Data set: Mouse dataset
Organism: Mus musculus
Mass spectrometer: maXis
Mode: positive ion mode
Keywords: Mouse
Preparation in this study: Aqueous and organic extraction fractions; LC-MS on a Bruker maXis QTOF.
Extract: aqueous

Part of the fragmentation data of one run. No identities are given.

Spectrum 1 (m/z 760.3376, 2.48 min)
129.1024:538 148.0625:161 183.1490:319 185.0919:570 213.0854:999 230.1499:377 243.1035:158 245.0741:200 249.1080:426 308.1599:305 326.1671:435 377.2050:382 454.2263:330 478.2502:218 607.2881:339 751.8275:167 752.3251:161 760.3370:790

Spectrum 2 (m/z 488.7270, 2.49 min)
120.0809:999 121.0839:86 140.0819:49 158.0930:50 175.1178:140 177.1009:145 191.1169:56 205.0959:59 244.0925:42 255.1446:256 256.1463:46 272.1697:101 276.1325:109 288.0800:84 343.2073:256 344.2118:45 359.1191:56 458.2325:132

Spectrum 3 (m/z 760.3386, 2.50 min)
129.1024:640 183.1498:159 185.0917:783 196.0594:246 213.0867:962 230.1507:206 243.1085:182 249.1075:326 308.1579:166 326.1708:361 377.1996:314 442.1470:187 454.2265:278 478.2484:253 568.2797:173 589.2676:172 751.3398:161 760.3405:999

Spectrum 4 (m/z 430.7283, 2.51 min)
110.0696:963 120.0792:527 129.1014:621 143.1181:561 147.0736:486 155.0808:605 156.0779:566 157.1287:561 159.0865:448 173.1281:999 175.1181:779 183.1129:554 183.1496:472 187.1071:537 187.1397:539 200.1000:658 201.0877:496 215.1356:759

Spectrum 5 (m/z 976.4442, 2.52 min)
120.0809:26 129.0670:20 175.1180:48 255.1401:56 256.1445:28 272.1732:37 276.1361:28 343.2066:131 344.2053:28 458.2367:99 459.2379:30 589.2863:19 664.3210:19 682.3145:21 701.8042:19 959.4279:32 973.5069:37 976.4460:999

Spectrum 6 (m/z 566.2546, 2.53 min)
102.0543:430 110.0712:674 120.0764:372 129.0658:367 129.1025:577 136.0739:684 147.0778:400 155.0808:367 173.0933:492 201.0851:999 215.1386:952 219.0826:415 257.1230:425 285.1527:515 316.1418:387 328.1929:532 356.1876:480 564.3000:400

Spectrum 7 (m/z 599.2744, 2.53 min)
102.0560:296 110.0722:328 129.0643:288 147.0784:320 155.0835:292 156.0770:370 173.1262:857 185.0949:377 200.1002:624 201.1200:432 217.0766:290 228.1343:281 257.1253:406 274.1369:347 299.2133:279 353.1821:330 354.1465:315 371.2008:999

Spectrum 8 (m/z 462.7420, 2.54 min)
101.0708:479 110.0706:855 120.0798:833 126.0556:496 129.1019:999 143.1178:439 147.0759:742 155.0808:461 159.1078:554 169.0979:390 173.1286:421 199.1058:410 201.1217:467 215.1373:654 217.0813:463 217.1322:425 249.0968:500 258.1426:439

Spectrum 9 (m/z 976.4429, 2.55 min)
204.0907:24 255.1460:66 326.1734:23 327.1886:25 330.1287:27 343.2065:151 344.2109:46 458.2312:48 459.2342:29 519.1661:26 702.3369:28 705.2875:23 837.4028:24 958.4124:25 959.4480:31 973.4987:31 974.5193:27 976.4457:999

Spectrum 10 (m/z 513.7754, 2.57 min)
110.0710:220 117.0663:308 129.1010:372 155.0802:300 169.0967:440 171.1109:399 175.1221:238 181.0970:256 185.0923:220 185.1636:999 186.1673:257 201.1234:331 209.0896:443 213.1589:570 276.1555:280 298.1360:299 347.1904:256 444.2439:505

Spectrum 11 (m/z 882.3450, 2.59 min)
199.1059:73 207.1114:209 227.1013:225 235.1043:171 284.1274:73 371.1535:71 407.1551:167 408.1530:89 456.1778:86 458.1847:177 476.1952:999 477.2022:172 591.2307:76 633.2480:141 690.2661:103 777.2968:152 778.3007:85 882.3425:652

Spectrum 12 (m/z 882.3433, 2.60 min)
207.1121:167 227.1016:238 235.1077:104 284.1216:182 353.1479:82 371.1556:138 407.1559:166 456.1696:79 458.1883:100 476.1977:999 477.1996:269 504.2025:80 633.2488:111 648.2424:145 690.2645:88 777.2976:138 778.3014:111 882.3441:961

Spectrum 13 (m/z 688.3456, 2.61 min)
102.0563:91 114.0547:89 129.1021:162 147.1104:81 199.1728:68 200.1378:67 217.0807:85 218.1479:293 229.0811:259 229.1247:90 245.0751:510 330.1288:128 331.2330:68 358.1244:473 359.1246:103 443.2027:87 471.2059:166 688.3430:999

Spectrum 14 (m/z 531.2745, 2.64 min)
102.0569:236 110.0701:290 129.1017:388 155.0772:235 157.0602:174 157.0962:214 171.1113:171 173.0911:195 173.1303:176 183.1121:392 187.1064:159 187.1460:327 201.1219:291 203.1017:214 215.1367:185 229.1535:999 230.1532:182 316.1862:162

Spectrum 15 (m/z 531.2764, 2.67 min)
110.0696:447 129.1008:709 136.0764:544 147.0725:358 171.1099:724 173.1276:409 175.1193:390 185.0877:491 185.1289:413 187.1077:705 200.1009:362 201.1215:999 217.1125:402 226.1188:449 229.1202:512 229.1543:986 242.1473:372 316.1553:459

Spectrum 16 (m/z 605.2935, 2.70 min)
110.0706:164 129.1020:231 136.0798:136 175.1199:146 185.0875:125 185.1639:301 187.1041:156 201.1205:150 213.1595:227 219.0785:999 226.1148:204 243.1342:179 259.0902:166 300.1861:131 306.1070:199 357.1332:124 369.2109:168 603.3444:283

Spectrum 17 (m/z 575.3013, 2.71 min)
110.0705:163 129.1017:158 147.1133:96 185.1636:999 186.1672:160 187.1070:130 189.0863:263 213.1579:330 217.0807:400 234.1433:244 272.0866:165 290.0995:136 302.1322:94 304.1141:156 333.2119:247 389.1663:95 488.1587:165 506.1724:197

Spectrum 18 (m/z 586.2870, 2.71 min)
110.0710:999 129.1018:327 130.0862:131 147.1128:223 155.0918:495 186.0867:254 199.1432:137 228.1323:136 249.0977:192 257.1606:136 258.1418:221 266.1249:283 285.1523:186 323.1657:146 332.1909:238 422.2128:234 520.2538:245 586.2887:433

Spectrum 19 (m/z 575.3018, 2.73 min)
129.1015:262 157.0599:170 169.1334:202 185.1639:999 187.1076:181 189.0861:253 213.1593:229 215.1357:150 217.0806:491 234.1436:384 243.1334:191 272.0838:227 290.0962:332 333.2098:221 361.1760:140 389.1630:211 506.1691:160 573.3339:150

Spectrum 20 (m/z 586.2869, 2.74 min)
110.0720:999 129.0635:266 129.1017:320 130.0858:239 155.0913:339 186.0878:243 189.0700:229 199.1450:300 201.1198:226 228.1325:341 258.1456:290 266.1232:487 285.1580:284 303.1418:214 327.2037:502 332.1913:362 422.2073:244 586.2919:314

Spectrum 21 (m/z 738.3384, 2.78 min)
129.1043:311 205.1020:455 216.0947:453 217.0921:340 226.1214:437 240.1283:290 258.1113:292 335.1649:309 358.1703:342 376.1787:435 387.1599:290 449.2089:321 459.2069:433 502.2221:362 702.3351:348 720.3317:451 736.3907:476 738.3378:999

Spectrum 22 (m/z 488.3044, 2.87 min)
102.0550:313 104.0530:342 110.0726:398 120.0801:486 129.1017:999 146.0622:430 147.0730:411 156.0768:364 173.1275:497 174.0582:312 201.1212:488 227.1013:473 228.1313:290 240.1350:382 255.1440:377 272.1673:292 275.2073:359 303.0994:415

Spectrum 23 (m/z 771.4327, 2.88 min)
126.0920:485 129.0991:168 143.1205:184 189.1247:238 228.1327:249 245.1597:266 260.1582:201 317.1804:151 374.2019:458 375.1994:184 455.2552:199 544.3040:196 555.3234:168 565.3042:264 583.3204:222 601.3243:192 753.4139:151 771.4315:999

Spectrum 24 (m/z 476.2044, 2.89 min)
110.0707:404 129.1009:772 145.0607:411 149.0197:317 173.1291:739 175.1177:999 187.1410:395 201.0862:340 201.1219:560 205.0102:597 215.1382:414 219.0261:583 229.1217:321 232.0913:382 247.0198:320 287.1323:330 304.1588:377 403.2292:880

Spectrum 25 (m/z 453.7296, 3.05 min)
104.0526:369 113.0705:179 120.0801:133 129.1022:999 130.0884:153 136.0754:194 147.1134:217 155.1148:130 157.0961:258 158.0978:283 161.0725:137 173.1267:173 189.0689:219 203.1206:426 240.1328:145 258.1448:166 288.1364:148 332.1928:210

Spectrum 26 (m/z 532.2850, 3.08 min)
102.0539:404 110.0704:320 120.0795:310 129.1024:999 141.1017:395 147.1122:399 155.0815:416 169.0961:369 169.1325:509 173.0919:582 173.1272:575 183.1498:504 201.1231:666 211.1443:491 216.0965:378 226.1163:317 244.1653:700 315.1621:320

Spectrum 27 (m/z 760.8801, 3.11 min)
141.1011:240 169.0968:458 213.0871:197 240.1321:779 241.0818:310 258.1432:192 259.0906:230 337.1837:267 342.1280:999 343.1334:252 360.1375:334 413.1657:756 431.1744:176 444.2435:472 479.2564:193 545.7976:214 546.2938:171 612.3338:297

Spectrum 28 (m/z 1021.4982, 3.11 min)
213.1608:160 300.1863:154 389.1630:145 411.2249:140 506.1741:211 516.2638:204 601.3203:151 605.2319:186 700.3117:183 704.3083:145 718.3202:368 799.3778:166 817.3900:567 818.3934:293 898.4319:150 916.4572:420 917.4509:234 1021.5019:999

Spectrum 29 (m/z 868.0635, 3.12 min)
129.1015:271 185.0909:652 211.1464:175 213.0851:999 214.0927:204 216.0966:249 230.1494:203 283.1775:161 326.1712:568 327.1650:215 373.1370:172 454.2287:400 460.2026:227 527.2411:229 843.4210:337 844.4150:260 866.3554:273 868.0673:640

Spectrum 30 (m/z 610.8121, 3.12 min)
127.0855:388 129.1011:999 130.0841:483 159.0845:450 187.1046:404 195.1108:429 201.1268:489 207.1102:388 214.1146:416 215.1360:450 226.1142:358 235.1125:480 244.1268:504 258.1446:508 330.1552:399 365.1920:404 609.3108:440 610.8113:547
